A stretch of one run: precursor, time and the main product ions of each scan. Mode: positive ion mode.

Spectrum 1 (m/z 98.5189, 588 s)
    77.0153 (12)
    87.0113 (100)
    90.9541 (31)
    96.0158 (29)

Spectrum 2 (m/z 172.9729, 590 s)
    79.0060 (12)
    81.0008 (25)
    84.9670 (100)
    99.0111 (43)
    102.9761 (24)
    104.0163 (12)
    107.9627 (13)
    113.9676 (11)
    122.0220 (15)
    130.9646 (13)
    148.9822 (25)
    150.0188 (26)
    150.9747 (11)
    151.0204 (12)

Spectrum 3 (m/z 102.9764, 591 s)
    74.9778 (17)
    79.0232 (17)
    84.9668 (20)
    86.0319 (16)
    88.0128 (24)
    88.0304 (100)
    89.0275 (24)
    97.0347 (78)

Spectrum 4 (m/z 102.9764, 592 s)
    86.0328 (25)
    88.0291 (100)
    97.0097 (14)
    97.0347 (31)
    100.0305 (11)
    102.9760 (14)

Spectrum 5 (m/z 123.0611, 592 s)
    78.0372 (10)
    78.0449 (13)
    80.0578 (55)
    86.0269 (12)
    90.9586 (16)
    96.0537 (10)
    97.0171 (8)
    99.9566 (18)
    103.9997 (9)
    113.9689 (10)
    114.9572 (8)
    115.9736 (8)
    117.9660 (14)
    123.0606 (100)

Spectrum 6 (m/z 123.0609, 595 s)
    78.0432 (10)
    79.0241 (20)
    79.0466 (10)
    80.0572 (88)
    96.0534 (13)
    99.9538 (14)
    105.0612 (8)
    105.0784 (8)
    106.0124 (9)
    108.9708 (11)
    113.9755 (8)
    116.9575 (6)
    117.9651 (6)
    123.0623 (100)

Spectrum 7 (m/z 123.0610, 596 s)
    78.0391 (23)
    79.0244 (6)
    80.0577 (100)
    88.0277 (10)
    95.0681 (14)
    96.0482 (7)
    97.0109 (6)
    97.0333 (25)
    99.9543 (28)
    103.9725 (8)
    113.9705 (7)
    117.9634 (16)
    120.9847 (8)
    123.0628 (61)

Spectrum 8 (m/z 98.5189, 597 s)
    76.0031 (5)
    78.0054 (5)
    84.0123 (4)
    87.0119 (71)
    88.0299 (4)
    90.9536 (15)
    93.0190 (5)
    96.0161 (100)

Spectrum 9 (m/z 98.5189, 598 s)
    78.0068 (14)
    78.9911 (5)
    86.0199 (8)
    87.0107 (71)
    88.9593 (4)
    90.9535 (29)
    93.0174 (5)
    95.0203 (8)
    95.0353 (7)
    96.0158 (100)

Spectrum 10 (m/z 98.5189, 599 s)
    74.9829 (5)
    76.0056 (5)
    82.0739 (4)
    84.0096 (12)
    87.0118 (76)
    90.9541 (37)
    95.0190 (11)
    95.0337 (5)
    96.0160 (100)

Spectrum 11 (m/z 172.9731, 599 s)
    79.0026 (16)
    81.0012 (9)
    84.9655 (100)
    89.9459 (15)
    97.0104 (9)
    102.9794 (9)
    107.9559 (9)
    118.9143 (10)
    121.9691 (9)
    122.0222 (33)
    131.9811 (9)
    132.0114 (10)
    134.0031 (11)
    154.9717 (11)

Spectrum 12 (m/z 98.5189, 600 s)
    76.0057 (9)
    84.0097 (6)
    87.0121 (51)
    88.0323 (6)
    88.9594 (5)
    90.9547 (18)
    92.9546 (3)
    94.0179 (5)
    95.0178 (5)
    96.0157 (100)

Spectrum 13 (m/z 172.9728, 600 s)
    84.9667 (100)
    85.9507 (10)
    89.0490 (12)
    92.9546 (11)
    95.0167 (12)
    99.0092 (15)
    102.9575 (12)
    102.9748 (26)
    107.9577 (20)
    116.9535 (10)
    122.0237 (38)
    130.9391 (11)
    142.9882 (19)
    151.0257 (11)

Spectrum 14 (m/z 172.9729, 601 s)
    81.0426 (16)
    84.9670 (70)
    89.9470 (28)
    97.0301 (15)
    102.9776 (26)
    107.9548 (45)
    108.0195 (23)
    117.0202 (15)
    122.0161 (16)
    126.9269 (23)
    130.9694 (19)
    132.0072 (17)
    142.9905 (100)
    150.0172 (17)

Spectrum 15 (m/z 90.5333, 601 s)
    77.0249 (100)
    86.0313 (77)
    87.0129 (56)
    88.0238 (65)

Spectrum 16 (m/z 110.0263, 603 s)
    84.0090 (3)
    86.0186 (5)
    87.0113 (100)
    88.0115 (9)
    88.9605 (7)
    90.9524 (6)
    96.0157 (95)
    97.0134 (3)
    99.9546 (12)
    100.9514 (3)
    104.0066 (6)
    105.0100 (8)

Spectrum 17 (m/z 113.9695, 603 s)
    90.9544 (100)
    97.0048 (6)
    100.9485 (18)
    108.9651 (20)
    113.9661 (8)

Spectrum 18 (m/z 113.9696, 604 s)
    79.0258 (7)
    88.9504 (5)
    90.9548 (100)
    99.0316 (4)
    100.9483 (16)
    108.9650 (18)

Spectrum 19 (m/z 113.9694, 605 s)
    87.0123 (6)
    90.9543 (100)
    91.0076 (5)
    97.0015 (6)
    100.9496 (25)
    107.9582 (5)
    108.9650 (36)
    113.9705 (15)

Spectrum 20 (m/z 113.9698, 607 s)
    84.9695 (7)
    88.9528 (3)
    90.9549 (100)
    100.9499 (8)
    105.9856 (6)
    108.9634 (15)
    113.9689 (11)

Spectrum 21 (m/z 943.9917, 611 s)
    200.7765 (9)
    600.6900 (7)
    617.9629 (8)
    634.6232 (7)
    656.8065 (11)
    702.3815 (6)
    704.1227 (8)
    721.8423 (7)
    757.1069 (7)
    786.6722 (9)
    801.0452 (6)
    847.5859 (6)
    888.1840 (9)
    943.9926 (100)

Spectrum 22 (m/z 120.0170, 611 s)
    78.9917 (70)
    84.9641 (5)
    86.0100 (11)
    88.0302 (9)
    95.9946 (10)
    97.0019 (100)
    98.0043 (10)
    113.0037 (11)
    115.0106 (8)

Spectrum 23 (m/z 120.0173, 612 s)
    74.9043 (13)
    78.0455 (8)
    78.9913 (20)
    79.0256 (15)
    81.0001 (9)
    84.9679 (11)
    97.0018 (100)
    99.0182 (9)
    105.0771 (14)
    112.9870 (9)
    115.0140 (24)

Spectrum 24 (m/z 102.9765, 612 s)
    79.0234 (70)
    84.9659 (79)
    88.0088 (22)
    88.0323 (72)
    89.0273 (23)
    90.0249 (37)
    97.0311 (100)

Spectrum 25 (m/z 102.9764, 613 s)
    77.0227 (22)
    79.0258 (22)
    84.9642 (34)
    88.0295 (80)
    97.0155 (24)
    97.0369 (100)

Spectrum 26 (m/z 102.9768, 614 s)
    79.0049 (13)
    79.0246 (42)
    84.9669 (43)
    87.0242 (19)
    88.0298 (100)
    90.0314 (19)
    97.0352 (36)

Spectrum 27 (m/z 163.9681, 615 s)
    79.0588 (10)
    84.9663 (36)
    102.9761 (18)
    104.0051 (12)
    115.9773 (12)
    124.1007 (11)
    124.9789 (17)
    133.9624 (11)
    133.9868 (100)
    134.9889 (20)
    142.9890 (93)
    149.0620 (12)
    153.0224 (11)
    163.9705 (16)

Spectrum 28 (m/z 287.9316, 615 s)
    125.0646 (8)
    131.0463 (8)
    135.9530 (8)
    169.0564 (9)
    204.9470 (10)
    215.9065 (11)
    227.8908 (11)
    234.9505 (36)
    237.8850 (9)
    244.9403 (13)
    245.9013 (30)
    263.9059 (100)
    264.9103 (18)
    281.9132 (20)

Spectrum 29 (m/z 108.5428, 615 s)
    75.0042 (21)
    78.0088 (10)
    86.0113 (12)
    87.0151 (47)
    94.9838 (8)
    95.0196 (8)
    96.0159 (100)
    97.0201 (10)
    99.9547 (6)
    102.9308 (5)
    104.0016 (19)
    104.0246 (12)
    105.0217 (11)

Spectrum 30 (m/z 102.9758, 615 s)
    74.9592 (21)
    77.0437 (35)
    84.9671 (56)
    86.0313 (35)
    88.0209 (26)
    88.0346 (40)
    97.0223 (45)
    97.0358 (100)
    102.9729 (35)

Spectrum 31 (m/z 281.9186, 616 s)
    136.9861 (14)
    161.1460 (13)
    188.9255 (18)
    203.9403 (49)
    204.9472 (15)
    237.9259 (14)
    238.8800 (16)
    244.9385 (14)
    245.8932 (19)
    252.9420 (16)
    262.9191 (21)
    263.9073 (100)
    265.9073 (17)
    281.9180 (16)

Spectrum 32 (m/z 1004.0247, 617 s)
    84.0882 (100)
    84.9669 (14)
    85.0929 (11)
    86.1026 (28)
    598.0495 (8)
    601.3835 (8)
    711.6215 (8)
    780.6197 (8)
    792.4608 (8)
    810.9376 (8)
    922.0342 (12)
    943.9900 (81)
    944.9862 (9)
    949.0004 (9)

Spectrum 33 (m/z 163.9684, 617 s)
    78.9936 (9)
    82.9958 (7)
    84.9660 (30)
    90.9524 (7)
    100.9481 (13)
    104.0038 (17)
    106.9686 (6)
    133.9826 (40)
    136.9604 (13)
    142.9890 (100)
    143.9891 (10)
    152.9600 (11)
    154.9625 (12)
    163.9684 (10)

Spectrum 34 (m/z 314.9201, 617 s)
    84.9668 (100)
    174.9094 (31)
    182.9320 (29)
    245.9264 (20)
    248.9031 (22)
    258.8971 (25)
    261.9156 (23)
    263.9055 (100)
    264.9118 (23)
    273.8900 (29)
    276.9109 (26)
    291.9008 (39)
    296.9192 (32)
    312.9317 (26)

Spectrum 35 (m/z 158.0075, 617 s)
    79.0040 (68)
    90.9559 (32)
    97.0141 (91)
    106.9980 (39)
    113.9702 (21)
    116.9824 (14)
    118.9474 (16)
    124.9819 (14)
    125.0090 (66)
    128.9571 (12)
    131.9787 (30)
    133.9863 (67)
    134.9842 (11)
    142.9902 (100)

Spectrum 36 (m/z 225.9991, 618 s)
    113.9702 (20)
    118.9486 (21)
    131.9832 (13)
    134.9496 (12)
    136.9585 (32)
    138.9633 (12)
    154.9710 (12)
    156.9825 (27)
    163.9441 (20)
    174.9881 (100)
    176.9876 (12)
    184.9734 (46)
    186.9573 (15)
    203.9412 (19)

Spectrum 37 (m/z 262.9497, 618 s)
    79.0037 (17)
    84.9674 (34)
    182.9709 (21)
    190.9663 (21)
    194.9587 (16)
    200.9433 (16)
    218.9532 (20)
    223.9301 (15)
    226.9142 (16)
    234.9549 (100)
    236.9392 (18)
    245.8953 (21)
    252.9642 (17)
    262.9479 (22)

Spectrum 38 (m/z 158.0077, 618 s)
    74.9605 (11)
    79.0039 (53)
    88.9995 (11)
    90.9544 (65)
    97.0135 (76)
    97.9749 (13)
    106.9975 (31)
    116.9819 (10)
    118.9489 (12)
    124.9805 (13)
    125.0067 (55)
    131.9809 (13)
    133.9833 (44)
    142.9899 (100)

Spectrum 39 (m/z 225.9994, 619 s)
    108.9651 (17)
    113.9716 (27)
    114.9705 (21)
    116.9508 (15)
    116.9779 (14)
    117.9814 (19)
    118.9733 (17)
    119.9797 (12)
    156.9773 (34)
    166.9611 (16)
    174.9910 (100)
    175.9917 (14)
    176.9832 (13)
    184.9721 (69)

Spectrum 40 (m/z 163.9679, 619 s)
    84.9673 (40)
    86.0018 (11)
    90.9561 (13)
    97.0011 (8)
    104.0036 (8)
    115.0628 (7)
    116.9687 (10)
    124.9795 (20)
    125.9651 (8)
    133.9850 (29)
    142.9907 (100)
    143.9790 (8)
    152.9852 (8)
    163.9674 (17)

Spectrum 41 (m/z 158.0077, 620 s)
    79.0042 (98)
    88.9917 (13)
    90.9550 (37)
    97.0149 (84)
    97.9747 (18)
    104.0037 (10)
    107.0003 (37)
    116.9825 (23)
    124.9800 (20)
    125.0061 (43)
    133.9863 (31)
    134.9484 (16)
    142.9898 (100)
    153.0001 (11)

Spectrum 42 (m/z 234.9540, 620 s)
    140.9860 (8)
    167.9243 (14)
    168.9284 (10)
    169.9370 (31)
    183.9154 (10)
    186.9418 (14)
    188.9334 (8)
    200.9281 (7)
    201.9315 (16)
    203.9426 (15)
    204.9552 (17)
    213.9341 (8)
    216.9408 (18)
    234.9554 (100)

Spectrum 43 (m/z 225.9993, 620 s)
    84.9690 (12)
    90.9559 (27)
    97.9741 (12)
    113.9687 (25)
    114.9741 (12)
    116.9781 (25)
    118.9483 (30)
    131.9783 (27)
    136.9579 (20)
    156.9794 (20)
    174.9897 (100)
    184.9731 (55)
    202.9596 (13)
    203.9395 (13)

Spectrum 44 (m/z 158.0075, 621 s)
    79.0042 (49)
    90.9542 (25)
    97.0145 (100)
    97.9746 (20)
    104.0029 (23)
    106.9958 (49)
    107.9574 (14)
    113.9719 (26)
    118.9459 (14)
    124.9767 (26)
    125.0080 (51)
    133.9841 (40)
    136.9585 (17)
    142.9887 (68)

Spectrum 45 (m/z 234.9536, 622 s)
    116.9683 (21)
    169.9357 (23)
    174.9898 (17)
    183.9179 (26)
    185.9478 (16)
    186.9408 (52)
    198.9276 (25)
    201.9239 (14)
    203.9478 (18)
    204.9460 (32)
    213.9252 (26)
    216.9462 (23)
    219.9354 (19)
    234.9552 (100)

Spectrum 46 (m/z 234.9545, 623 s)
    84.9640 (14)
    146.9878 (12)
    164.9758 (11)
    164.9919 (11)
    168.9322 (35)
    170.9684 (13)
    183.9171 (24)
    184.9254 (11)
    185.9318 (11)
    195.9133 (13)
    201.9177 (12)
    203.9433 (26)
    204.9483 (18)
    234.9551 (100)

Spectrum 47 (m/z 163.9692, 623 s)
    84.9681 (31)
    91.9604 (6)
    120.0496 (6)
    120.0849 (8)
    133.9842 (46)
    134.9823 (10)
    138.0150 (9)
    142.9921 (100)
    145.9579 (6)
    146.9439 (5)
    151.9924 (11)
    152.9595 (10)
    163.9678 (14)

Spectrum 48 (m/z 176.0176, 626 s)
    79.0054 (29)
    84.9656 (43)
    90.9543 (33)
    95.0170 (19)
    97.0142 (100)
    106.9983 (33)
    113.0003 (21)
    116.9842 (25)
    130.0548 (20)
    135.9515 (26)
    138.9498 (21)
    140.9670 (22)
    155.9888 (29)
    156.9817 (26)

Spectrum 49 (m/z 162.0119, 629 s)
    84.9560 (11)
    94.9940 (12)
    95.0161 (13)
    104.0012 (18)
    104.0186 (14)
    104.9525 (13)
    114.9688 (12)
    116.9774 (34)
    117.0787 (13)
    122.0565 (12)
    133.0113 (18)
    134.9455 (18)
    139.0449 (13)
    142.9898 (100)

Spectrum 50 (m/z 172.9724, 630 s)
    84.9665 (100)
    99.0132 (6)
    102.9731 (15)
    121.1338 (7)
    121.9572 (6)
    122.0245 (11)
    131.9803 (10)
    134.9484 (7)
    142.9910 (15)
    148.9811 (8)
    156.9649 (8)
    166.9316 (6)
    169.9519 (7)
    170.9653 (8)

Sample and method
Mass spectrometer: impact
Study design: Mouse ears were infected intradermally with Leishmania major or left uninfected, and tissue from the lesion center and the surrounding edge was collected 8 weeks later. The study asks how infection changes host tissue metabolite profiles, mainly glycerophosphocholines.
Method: organic extract, LC-MS positive
Run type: pooled QC
Study: Leishmania major ear infection Apr 2017
